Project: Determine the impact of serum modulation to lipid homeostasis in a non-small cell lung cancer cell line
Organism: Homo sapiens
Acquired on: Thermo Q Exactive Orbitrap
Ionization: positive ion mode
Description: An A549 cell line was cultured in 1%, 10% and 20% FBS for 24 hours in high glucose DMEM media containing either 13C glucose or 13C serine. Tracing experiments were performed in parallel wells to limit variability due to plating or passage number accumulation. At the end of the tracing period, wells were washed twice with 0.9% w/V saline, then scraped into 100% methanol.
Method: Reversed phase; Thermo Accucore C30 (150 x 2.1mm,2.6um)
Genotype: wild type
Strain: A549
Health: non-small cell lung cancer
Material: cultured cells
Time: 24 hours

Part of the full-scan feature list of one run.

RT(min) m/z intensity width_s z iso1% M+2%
17.56 741.582 4.0e7 16 - - -
17.56 761.647 3.6e7 17 1 30 58
17.56 738.572 2.0e7 18 - - -
17.56 765.661 8.1e6 16 - - -
17.56 738.645 6.6e6 7 1 50 10
17.56 754.533 3.7e6 19 1 45 -
17.56 777.610 1.3e6 6 1 51 -
17.57 735.562 9.7e7 16 1 46 25
17.57 749.608 7.2e7 16 1 41 61
17.57 744.592 5.8e7 19 - - -
17.57 757.635 4.7e7 16 1 52 98
17.57 742.586 4.4e7 19 - - -
17.57 753.622 3.4e7 16 1 62 -
17.57 740.579 2.8e7 19 - - -
17.58 732.553 1.3e8 19 1 45 17
17.58 765.569 1.3e6 10 - - -
17.58 766.664 1.2e6 16 - - -
17.59 729.589 2.6e6 9 1 43 -
17.62 793.684 1.4e6 17 1 19 -
17.63 762.580 4.0e7 17 - - -
17.63 775.624 3.3e7 20 1 40 60
17.63 769.603 2.4e7 20 - - -
17.63 760.574 1.5e7 19 - - -
17.63 767.597 1.3e7 20 - - -
17.63 799.623 1.2e7 7 1 34 -
17.63 785.657 1.0e7 16 1 46 98
17.63 779.637 9.0e6 16 1 45 81
17.63 793.604 8.6e6 7 - - -
17.63 789.670 7.3e6 18 - - -
17.63 789.590 2.3e6 8 - - -
17.63 1072.304 2.2e6 6 1 94 78
17.63 793.545 1.7e6 6 1 43 -
17.64 790.593 2.9e6 7 - - -
17.64 790.535 2.1e6 6 1 51 23
17.65 782.567 2.7e7 8 1 42 15
17.65 785.577 1.9e7 7 1 45 20
17.65 783.650 9.1e6 16 1 51 -
17.65 794.607 7.5e6 8 - - -
17.65 792.601 4.9e6 8 - - -
17.65 791.677 3.9e6 16 1 21 -
17.65 780.549 2.2e6 23 - - -
17.66 761.577 9.2e7 17 - - -
17.66 773.617 4.1e7 20 - - -
17.66 771.610 3.4e7 20 - - -
17.66 763.583 2.7e7 16 1 39 32
17.66 795.610 1.5e7 7 1 55 107
17.66 801.630 4.5e6 9 1 28 -
17.66 791.597 4.4e6 8 - - -
17.66 791.304 3.0e6 5 1 35 -
17.66 790.674 2.1e6 18 - - -
17.66 774.278 1.5e6 6 1 36 -
17.68 819.619 2.3e6 9 1 78 -
17.68 777.611 1.2e6 7 - - -
17.69 781.623 1.4e6 19 1 54 84
17.70 811.592 2.6e7 9 1 49 30
17.70 808.582 2.3e7 8 1 48 21
17.70 722.511 1.2e7 6 1 49 14
17.70 823.633 4.4e6 9 1 52 89
17.70 725.521 4.1e6 6 1 43 20
17.70 821.626 3.2e6 10 1 73 -
17.70 827.646 2.6e6 9 1 29 26
17.70 779.617 1.4e6 10 - - -
17.71 766.573 2.8e6 11 - - -
17.72 771.591 1.4e6 5 - - -
17.74 748.526 2.6e6 8 1 46 16
17.74 690.505 2.0e6 14 1 45 21
17.76 766.593 8.3e6 20 - - -
17.76 792.587 1.5e6 10 1 61 25
17.79 758.568 7.8e7 20 1 48 -
17.79 772.614 2.4e7 19 - - -
17.79 770.607 2.1e7 19 - - -
17.79 774.620 2.0e7 20 - - -
17.79 768.600 1.5e7 19 - - -
17.79 719.531 2.3e6 7 1 50 27
17.79 708.599 1.7e6 8 1 73 -
17.80 740.522 8.0e6 6 1 43 15
17.80 716.521 5.8e6 9 1 45 17
17.80 727.572 2.4e6 10 - - -
17.80 743.532 2.2e6 6 1 47 20
17.80 755.572 1.5e6 6 1 35 73
17.81 705.589 7.1e7 8 1 44 12
17.81 717.629 5.5e6 8 1 41 78
17.81 715.623 4.5e6 8 1 49 -
17.81 725.656 3.1e6 7 1 48 110
17.81 733.683 1.6e6 8 1 35 45
17.82 610.183 3.4e7 13 1 57 34
17.82 713.616 3.7e6 8 1 51 -
17.82 729.670 3.4e6 8 1 42 82
17.82 721.643 3.2e6 8 1 38 74
17.82 904.589 2.4e6 7 1 54 37
17.82 711.610 2.1e6 7 1 51 -
17.83 907.599 1.9e6 7 1 55 49
17.87 784.583 2.3e7 20 1 51 22
17.87 766.537 1.9e7 7 1 49 18
17.87 769.547 6.5e6 7 1 43 26
17.88 787.593 3.2e7 18 1 45 35
17.88 805.653 1.6e6 19 - - -
17.90 809.605 1.4e6 7 1 48 -
17.91 790.573 5.0e6 10 1 50 -
17.91 804.650 1.3e6 21 - - -
17.93 668.617 1.2e6 7 1 52 -
17.95 717.589 3.5e6 6 1 37 10
17.95 816.588 2.4e6 11 1 53 -
17.96 733.596 3.0e6 8 1 68 106
17.96 853.663 1.4e6 11 1 40 35
17.97 732.591 2.3e6 9 - - -
17.97 737.610 2.2e6 9 1 32 43
17.97 730.587 1.7e6 9 - - -
17.97 728.578 1.2e6 20 - - -
17.98 720.553 1.1e7 8 1 39 13
17.98 723.563 4.8e6 7 1 44 22
17.98 834.599 4.0e6 14 1 54 34
17.98 742.538 3.3e6 7 1 44 18
17.98 849.649 2.5e6 11 1 45 97
17.98 731.590 2.4e6 8 - - -
17.98 847.643 1.9e6 12 1 68 -
17.98 729.584 1.5e6 7 - - -
17.99 837.609 3.7e6 15 1 48 86
17.99 698.569 1.6e6 10 - - -
17.99 745.548 1.3e6 7 - - -
18.00 338.341 3.1e6 29 1 21 -
18.01 1336.634 4.3e6 5 1 57 18
18.02 660.307 1.2e7 5 1 25 4
18.02 677.334 7.8e6 5 1 25 4
18.02 1319.606 1.7e6 5 1 62 22
18.04 803.647 3.7e6 19 - - -
18.04 700.575 2.0e6 9 - - -
18.04 860.615 2.0e6 9 1 67 41
18.04 702.582 1.8e6 9 1 40 -
18.05 746.569 4.2e7 10 1 46 16
18.05 749.579 2.5e7 10 1 42 -
18.05 748.527 2.5e7 7 1 47 13
18.05 759.611 1.0e7 9 1 65 103
18.05 751.538 1.0e7 7 1 40 16
18.05 763.625 8.3e6 9 1 32 38
18.05 757.605 7.4e6 10 - - -
18.05 799.633 7.2e6 18 1 52 89
18.05 690.542 6.8e6 10 1 39 -
18.05 758.607 6.8e6 10 - - -
18.05 756.602 5.4e6 9 - - -
18.05 755.599 4.7e6 9 - - -
18.05 798.630 3.9e6 11 - - -
18.05 754.595 3.3e6 9 - - -
18.05 794.617 2.2e6 10 - - -
18.05 753.592 2.1e6 10 - - -
18.05 863.624 2.1e6 10 1 60 101
18.05 791.606 1.9e6 19 1 80 -
18.05 752.589 1.8e6 11 - - -
18.05 369.351 1.6e6 5 1 26 -
18.05 757.558 1.5e6 7 - - -
18.06 796.623 3.2e6 11 - - -
18.06 770.508 2.3e6 6 1 49 18
18.07 807.639 2.2e6 9 1 42 -
18.08 805.632 1.8e6 8 1 49 -
18.09 814.613 3.3e6 21 - - -
18.09 778.603 1.9e6 15 - - -
18.10 1146.324 2.0e6 6 1 109 103
18.10 809.645 1.7e6 9 1 41 -
18.10 821.612 1.5e6 9 1 36 -
18.11 777.552 2.9e6 7 1 45 30
18.11 818.604 2.7e6 14 1 48 -
18.11 719.567 1.7e6 9 1 44 -
18.11 791.647 1.5e6 15 1 41 45
18.12 751.600 2.8e7 9 1 43 9
18.12 775.594 2.4e7 11 1 43 25
18.12 772.584 2.0e7 11 1 49 20
18.12 766.573 1.9e7 10 1 45 -
18.12 716.558 1.6e7 18 1 43 10
18.12 813.609 7.2e6 21 - - -
18.12 774.542 6.1e6 8 1 45 16
18.12 787.633 2.7e6 14 1 53 82
18.12 785.626 2.0e6 14 1 76 -
18.12 726.591 1.4e6 17 1 67 108
18.12 784.622 1.3e6 11 - - -
18.12 730.605 1.2e6 11 1 74 49
18.13 663.453 1.2e8 7 1 47 11
18.13 680.479 1.0e8 7 1 47 11
18.13 723.510 3.5e6 6 1 35 10
18.14 1342.926 1.4e7 5 1 96 40
18.14 551.328 1.4e6 7 1 34 -
18.15 708.511 5.3e6 8 1 50 11
18.15 607.390 5.1e6 7 1 42 8
18.15 327.077 1.7e6 6 1 18 -
18.16 792.589 1.3e7 13 - - -
18.16 685.434 5.5e6 6 1 49 10
18.16 666.462 1.8e6 7 - - -
18.16 835.621 1.4e6 5 - - -
18.17 707.609 1.9e6 11 - - -
18.19 766.538 1.6e7 6 1 49 -
18.19 793.592 6.4e6 13 - - -
18.19 769.547 2.3e6 5 1 38 -
18.19 703.595 1.7e6 11 - - -
18.19 704.598 1.7e6 11 - - -
18.19 695.568 1.6e6 11 1 52 31
18.19 715.636 1.3e6 10 1 40 96
18.19 706.606 1.2e6 11 - - -
18.19 713.629 1.2e6 11 1 43 -
18.20 692.558 6.9e6 11 1 42 13
18.20 709.553 5.0e6 5 1 37 10
18.20 705.602 1.6e6 11 - - -
